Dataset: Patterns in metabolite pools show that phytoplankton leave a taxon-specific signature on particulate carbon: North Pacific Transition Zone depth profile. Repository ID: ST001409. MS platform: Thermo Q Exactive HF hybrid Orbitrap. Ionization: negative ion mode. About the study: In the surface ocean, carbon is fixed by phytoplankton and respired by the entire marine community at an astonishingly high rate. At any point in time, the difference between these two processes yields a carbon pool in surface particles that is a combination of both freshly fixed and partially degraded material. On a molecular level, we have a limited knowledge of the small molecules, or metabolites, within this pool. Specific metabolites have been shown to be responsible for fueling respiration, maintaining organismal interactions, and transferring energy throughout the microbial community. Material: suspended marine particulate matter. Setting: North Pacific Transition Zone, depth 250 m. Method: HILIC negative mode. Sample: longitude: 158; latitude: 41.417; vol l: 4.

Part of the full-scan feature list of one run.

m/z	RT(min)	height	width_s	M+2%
86.024	9.92	1.1e5	16	-
196.801	9.92	9.6e4	27	-
163.062	9.92	9.3e4	6	-
122.035	9.92	9.0e4	18	-
60.974	9.92	8.1e4	5	-
156.911	9.92	6.9e4	9	-
143.071	9.92	6.0e4	5	-
306.014	9.92	5.7e4	9	-
94.956	9.94	1.7e5	43	-
85.028	9.94	6.4e4	6	-
186.078	9.95	7.6e4	5	-
60.957	9.97	1.2e5	7	-
120.954	9.97	7.8e4	17	-
76.969	9.97	4.8e4	6	-
102.055	9.97	4.6e4	9	-
114.019	10.00	4.8e4	5	-
157.015	10.00	4.0e4	16	-
199.805	10.01	3.7e5	5	-
162.839	10.01	2.5e5	5	-
60.975	10.03	6.5e4	13	-
147.029	10.04	3.5e4	8	-
181.071	10.08	1.0e5	17	-
170.996	10.09	1.4e5	34	-
151.039	10.09	3.3e4	9	-
95.024	10.11	4.4e4	27	-
88.039	10.11	4.3e4	13	-
61.017	10.12	1.8e5	12	-
227.557	10.12	7.4e4	18	-
97.215	10.12	4.9e4	39	-
184.007	10.14	9.6e4	102	-
61.027	10.15	9.5e4	15	-
187.097	10.15	6.5e4	9	-
137.035	10.15	4.4e4	7	-
60.967	10.18	4.6e5	13	-
96.921	10.18	1.1e5	6	-
96.919	10.18	7.0e4	15	-
155.001	10.18	5.1e4	12	-
61.017	10.20	4.2e5	6	-
98.973	10.20	3.6e5	62	-
97.019	10.20	6.1e4	14	-
129.091	10.20	3.9e4	17	-
226.055	10.21	3.4e4	7	-
219.046	10.23	1.7e5	20	-
123.948	10.23	1.0e5	10	-
61.005	10.23	4.1e4	14	-
306.014	10.23	2.9e4	8	-
128.900	10.24	1.5e5	46	-
164.839	10.26	2.6e5	4	-
100.970	10.27	1.3e5	73	-
341.978	10.29	3.2e4	16	-
60.983	10.30	2.4e5	13	-
61.003	10.30	7.4e4	6	-
417.181	10.30	4.9e4	10	-
160.896	10.30	4.0e4	17	-
339.981	10.30	3.2e4	13	-
99.969	10.32	2.0e5	64	-
126.903	10.32	1.9e5	56	-
244.986	10.32	2.5e4	6	-
87.972	10.33	3.9e5	13	-
250.050	10.33	5.9e4	24	-
198.061	10.33	3.8e4	10	-
82.971	10.37	1.5e5	25	-
96.986	10.37	5.6e4	55	-
113.023	10.37	2.7e4	35	-
173.046	10.37	2.6e4	17	-
96.921	10.40	8.7e4	11	-
95.985	10.40	3.2e4	15	-
173.828	10.40	2.4e4	10	-
60.967	10.41	2.0e5	3	-
60.983	10.41	1.7e5	15	-
162.893	10.41	3.3e4	24	-
60.980	10.41	2.7e4	12	-
215.056	10.41	2.3e4	7	-
61.017	10.43	1.0e5	11	-
61.027	10.43	5.1e4	5	-
257.940	10.43	3.3e4	17	-
116.928	10.43	2.6e4	25	-
114.919	10.44	2.3e5	52	-
130.040	10.44	1.0e5	6	-
159.067	10.44	6.5e4	12	-
175.062	10.44	4.9e4	9	-
137.035	10.44	3.1e4	30	-
108.901	10.44	3.0e4	30	-
179.035	10.44	2.8e4	4	-
198.799	10.44	2.6e4	6	-
94.924	10.46	4.5e5	22	-
107.035	10.46	3.8e5	5	-
132.056	10.46	2.3e5	6	-
145.051	10.46	2.3e5	6	-
131.036	10.46	1.5e5	7	-
134.035	10.46	1.3e5	6	-
120.056	10.46	1.2e5	6	-
171.067	10.46	1.0e5	5	-
157.051	10.46	1.0e5	6	-
93.008	10.46	9.1e4	6	-
121.051	10.46	8.8e4	5	-
163.062	10.46	8.4e4	25	-
186.078	10.46	8.2e4	5	-
107.024	10.46	7.6e4	17	-
136.051	10.46	7.3e4	5	-
110.035	10.46	7.1e4	5	-
122.035	10.46	6.9e4	6	-
198.078	10.46	5.6e4	7	-
147.067	10.46	5.6e4	11	-
65.013	10.46	5.0e4	6	-
125.035	10.46	4.6e4	10	-
173.083	10.46	4.4e4	6	-
86.024	10.46	4.0e4	6	-
82.029	10.46	4.0e4	6	-
172.062	10.46	4.0e4	9	-
82.040	10.46	3.9e4	8	-
111.019	10.46	3.9e4	17	-
161.046	10.46	3.3e4	6	-
108.019	10.46	3.2e4	10	-
114.019	10.46	3.1e4	8	-
168.050	10.46	2.3e4	6	-
200.931	10.52	2.3e4	11	-
93.960	10.52	2.1e4	6	-
123.901	10.53	3.2e5	21	-
112.985	10.53	2.8e5	44	-
96.723	10.53	4.5e4	35	-
97.019	10.53	4.3e4	11	-
150.001	10.53	3.0e4	13	-
160.896	10.55	2.6e4	9	-
98.984	10.55	1.7e4	9	-
125.945	10.57	3.5e5	12	-
80.974	10.57	2.9e5	41	-
82.971	10.57	1.4e5	41	-
84.990	10.57	4.7e4	28	-
115.920	10.57	2.7e4	15	-
150.860	10.57	1.8e4	9	-
417.181	10.58	3.5e4	22	-
159.905	10.58	2.0e4	9	-
160.911	10.58	2.0e4	18	-
100.003	10.58	1.9e4	8	-
180.989	10.58	1.6e4	6	-
147.029	10.60	3.5e4	28	-
344.979	10.60	2.4e4	13	-
68.995	10.61	3.2e4	34	-
198.934	10.64	2.1e4	19	-
105.018	10.66	2.2e4	5	-
379.491	10.66	1.8e4	8	-
244.986	10.67	3.1e4	18	-
144.991	10.67	3.0e4	31	-
329.982	10.69	3.0e4	8	-
108.919	10.70	3.0e5	15	-
160.028	10.70	2.7e4	12	-
200.931	10.70	2.2e4	9	-
114.935	10.72	4.2e5	13	-
127.897	10.73	9.9e4	20	-
788.001	10.73	2.5e4	11	-
140.071	10.73	2.3e4	16	-
642.331	10.73	2.0e4	8	-
68.013	10.73	1.9e4	7	-
125.899	10.77	2.7e5	20	-
254.971	10.77	3.5e4	25	-
319.242	10.77	3.3e4	20	-
284.956	10.77	2.0e4	13	-
110.898	10.77	1.8e4	19	-
467.983	10.80	3.0e4	16	-
80.974	10.81	2.9e5	18	-
468.982	10.81	6.4e4	23	-
227.562	10.81	3.0e4	12	-
357.482	10.81	2.9e4	17	-
623.499	10.81	2.8e4	16	-
512.000	10.81	2.7e4	27	-
334.476	10.81	2.4e4	13	-
160.896	10.81	2.4e4	9	-
95.985	10.81	1.9e4	14	-
235.947	10.81	1.7e4	12	-
63.991	10.83	1.8e4	6	-
94.924	10.84	3.3e5	5	-
520.986	10.84	2.5e4	17	-
99.925	10.84	2.5e4	6	-
624.498	10.84	2.4e4	8	-
331.980	10.84	2.3e4	17	-
178.949	10.86	1.5e5	29	-
626.993	10.86	5.6e4	21	-
567.000	10.86	4.3e4	12	-
540.498	10.86	4.1e4	16	-
729.006	10.86	4.0e4	19	-
464.488	10.86	3.1e4	19	-
701.506	10.86	2.9e4	7	-
404.560	10.86	2.5e4	8	-
597.995	10.86	1.9e4	7	-
460.994	10.87	4.5e5	25	-
299.986	10.87	4.0e5	25	-
466.984	10.87	1.9e5	25	-
622.999	10.87	1.8e5	17	-
252.974	10.87	1.8e5	25	-
595.499	10.87	1.7e5	18	-
624.996	10.87	1.6e5	19	-
569.996	10.87	1.2e5	16	-
458.996	10.87	1.2e5	26	-
176.952	10.87	1.2e5	27	-
492.488	10.87	1.1e5	19	-
543.494	10.87	1.1e5	17	-
570.994	10.87	1.0e5	16	-
405.993	10.87	8.2e4	19	-
307.974	10.87	7.7e4	23	-
571.993	10.87	7.6e4	17	-
593.502	10.87	7.2e4	7	-
413.981	10.87	7.0e4	19	-
781.011	10.87	6.6e4	7	-
755.508	10.87	6.6e4	6	-
705.500	10.87	5.2e4	9	-
757.505	10.87	4.9e4	15	-
651.498	10.87	4.4e4	13	-
652.495	10.87	4.3e4	7	-
627.992	10.87	3.7e4	13	-
129.940	10.87	3.3e4	14	-
305.977	10.89	2.8e5	23	-
411.984	10.89	2.3e5	20	-
836.011	10.89	2.3e5	12	-
596.497	10.89	2.1e5	19	-
597.496	10.89	1.9e5	19	-
840.005	10.89	1.7e5	12	-
516.992	10.89	1.7e5	16	-
598.495	10.89	1.5e5	17	-
352.990	10.89	1.2e5	24	-
544.493	10.89	1.2e5	13	41
599.493	10.89	1.1e5	11	29
568.997	10.89	1.1e5	15	-
835.013	10.89	8.7e4	13	-
758.503	10.89	7.4e4	15	37
678.998	10.89	7.0e4	12	-
274.483	10.89	6.3e4	12	-
756.507	10.89	6.2e4	16	-
486.496	10.89	5.8e4	7	-
704.501	10.89	5.2e4	17	-
360.978	10.89	4.9e4	22	-
820.340	10.89	4.4e4	11	-
648.502	10.89	3.4e4	11	-
822.336	10.89	3.3e4	9	-
874.008	10.89	2.8e4	8	-
875.339	10.89	2.7e4	10	-
490.990	10.89	2.7e4	6	-
198.970	10.89	2.3e4	19	-
595.998	10.89	2.3e4	6	-
332.479	10.90	2.0e5	18	-
594.500	10.90	1.2e5	18	-
542.495	10.90	9.8e4	19	-
300.985	10.90	9.6e4	17	-
567.998	10.90	6.7e4	15	-
768.669	10.90	4.7e4	8	-
433.493	10.90	4.4e4	16	-
733.999	10.90	4.4e4	17	-
573.989	10.90	3.2e4	6	-
872.678	10.90	2.8e4	5	-
331.481	10.92	4.4e5	19	-
357.982	10.92	3.4e5	19	-
410.986	10.92	2.1e5	15	-
381.488	10.92	1.8e5	15	-
130.956	10.92	1.8e5	9	-
622.000	10.92	1.5e5	17	-
208.935	10.92	1.2e5	6	-
275.481	10.92	9.5e4	13	-
333.478	10.92	8.0e4	9	-
359.979	10.92	7.9e4	19	-
132.953	10.92	6.5e4	9	-
493.486	10.92	6.4e4	15	-
698.662	10.92	4.9e4	11	-
210.932	10.92	4.6e4	6	-
201.967	10.92	3.8e4	19	-
463.490	10.92	3.5e4	8	-
194.976	10.92	3.3e4	16	-
749.002	10.92	2.8e4	8	-
112.913	10.92	2.7e4	19	-
172.957	10.92	2.3e4	4	-
355.486	10.92	2.3e4	17	-
437.986	10.92	2.0e4	10	-
327.486	10.93	4.1e5	17	-
498.992	10.93	3.2e5	8	42
838.008	10.93	3.0e5	13	-
490.491	10.93	2.6e5	16	-
489.492	10.93	2.6e5	18	-
461.992	10.93	2.6e5	19	-
358.981	10.93	2.6e5	22	-
693.337	10.93	2.2e5	8	-
836.677	10.93	2.0e5	9	-
437.487	10.93	1.9e5	16	-
838.673	10.93	1.6e5	11	-
302.981	10.93	1.5e5	21	-
785.005	10.93	1.3e5	10	-
445.323	10.93	1.2e5	6	-
428.320	10.93	1.2e5	8	-
730.004	10.93	9.4e4	13	104
766.005	10.93	8.9e4	11	-
658.002	10.93	8.8e4	9	-
380.490	10.93	8.5e4	17	-
835.345	10.93	8.5e4	13	-
802.006	10.93	8.3e4	11	-
406.991	10.93	8.0e4	11	-
841.003	10.93	7.5e4	10	-
801.341	10.93	7.5e4	12	-
661.330	10.93	6.7e4	7	-
463.656	10.93	6.2e4	6	-
464.321	10.93	6.2e4	6	-
729.338	10.93	5.7e4	8	-
728.007	10.93	5.4e4	8	-
232.925	10.93	5.2e4	5	-
443.326	10.93	5.1e4	6	-
479.327	10.93	4.9e4	11	-
624.664	10.93	4.7e4	9	-
693.670	10.93	4.6e4	6	-
286.913	10.93	4.2e4	6	-
656.671	10.93	3.9e4	6	-
821.004	10.93	3.7e4	9	-
679.664	10.93	3.7e4	10	-
691.340	10.93	3.6e4	9	-
821.671	10.93	3.1e4	11	-
247.981	10.93	2.8e4	14	-
874.674	10.93	2.3e4	9	-
873.344	10.93	1.8e4	14	-
498.326	10.95	3.8e5	7	52
515.994	10.95	3.2e5	17	-
499.657	10.95	2.8e5	7	42
127.943	10.95	2.7e5	26	-
696.000	10.95	2.7e5	9	48
408.988	10.95	2.4e5	19	-
695.335	10.95	2.4e5	11	57
694.003	10.95	2.2e5	10	-
497.660	10.95	2.0e5	7	-
110.916	10.95	2.0e5	21	-
551.995	10.95	1.6e5	6	-
496.995	10.95	1.5e5	8	-
517.325	10.95	1.5e5	8	-
146.966	10.95	1.5e5	21	-
465.986	10.95	1.3e5	16	-
658.668	10.95	1.3e5	7	-
552.661	10.95	1.3e5	8	-
385.482	10.95	1.2e5	11	-
784.338	10.95	1.1e5	10	-
553.326	10.95	1.0e5	8	-
659.333	10.95	1.0e5	8	-
426.989	10.95	1.0e5	7	-
444.657	10.95	9.9e4	7	-
659.999	10.95	9.9e4	10	-
443.991	10.95	9.8e4	6	-
660.664	10.95	9.8e4	6	-
551.329	10.95	9.3e4	9	-
428.986	10.95	8.9e4	8	-
412.982	10.95	8.4e4	15	-
550.663	10.95	8.0e4	6	-
459.995	10.95	8.0e4	13	-
518.656	10.95	8.0e4	6	-
481.990	10.95	7.9e4	7	-
642.332	10.95	7.8e4	10	-
588.662	10.95	7.7e4	6	-
554.657	10.95	7.7e4	6	-
606.995	10.95	7.7e4	5	-
605.663	10.95	7.4e4	7	-
587.998	10.95	7.4e4	6	-
764.674	10.95	7.1e4	11	-
479.993	10.95	6.9e4	8	-
802.673	10.95	6.9e4	12	-
675.669	10.95	6.7e4	6	-
732.666	10.95	6.7e4	7	-
678.332	10.95	6.7e4	8	-
429.651	10.95	6.5e4	7	-
639.669	10.95	6.3e4	10	-
425.657	10.95	6.2e4	6	-
838.340	10.95	6.1e4	10	-
836.510	10.95	6.1e4	6	101
728.673	10.95	6.1e4	6	-
446.654	10.95	5.9e4	8	-
604.999	10.95	5.9e4	6	-
819.675	10.95	5.7e4	8	-
699.329	10.95	5.4e4	6	-
409.322	10.95	5.3e4	8	-
764.008	10.95	5.3e4	7	-
447.320	10.95	5.2e4	9	-
461.660	10.95	5.0e4	5	-
799.345	10.95	5.0e4	7	-
768.002	10.95	5.0e4	9	-
800.010	10.95	4.8e4	10	-
623.332	10.95	4.8e4	9	-
781.676	10.95	4.7e4	9	-
589.993	10.95	4.4e4	10	-
643.663	10.95	4.2e4	6	-
787.668	10.95	4.1e4	9	-
410.653	10.95	4.1e4	9	-
604.333	10.95	4.1e4	9	-
585.998	10.95	3.8e4	10	-
411.319	10.95	3.7e4	8	-
818.344	10.95	3.5e4	9	-
356.485	10.95	3.5e4	19	-
482.656	10.95	3.4e4	10	-
747.005	10.95	3.1e4	7	-
555.989	10.95	2.9e4	6	-
607.660	10.95	2.9e4	6	-
585.333	10.95	2.8e4	6	-
521.985	10.95	2.8e4	29	-
674.339	10.95	2.7e4	7	-
733.333	10.95	2.7e4	9	-
436.988	10.95	2.6e4	12	-
383.485	10.97	2.4e5	17	-
353.988	10.97	2.3e5	16	-
148.863	10.97	1.8e5	11	-
427.655	10.97	1.4e5	6	-
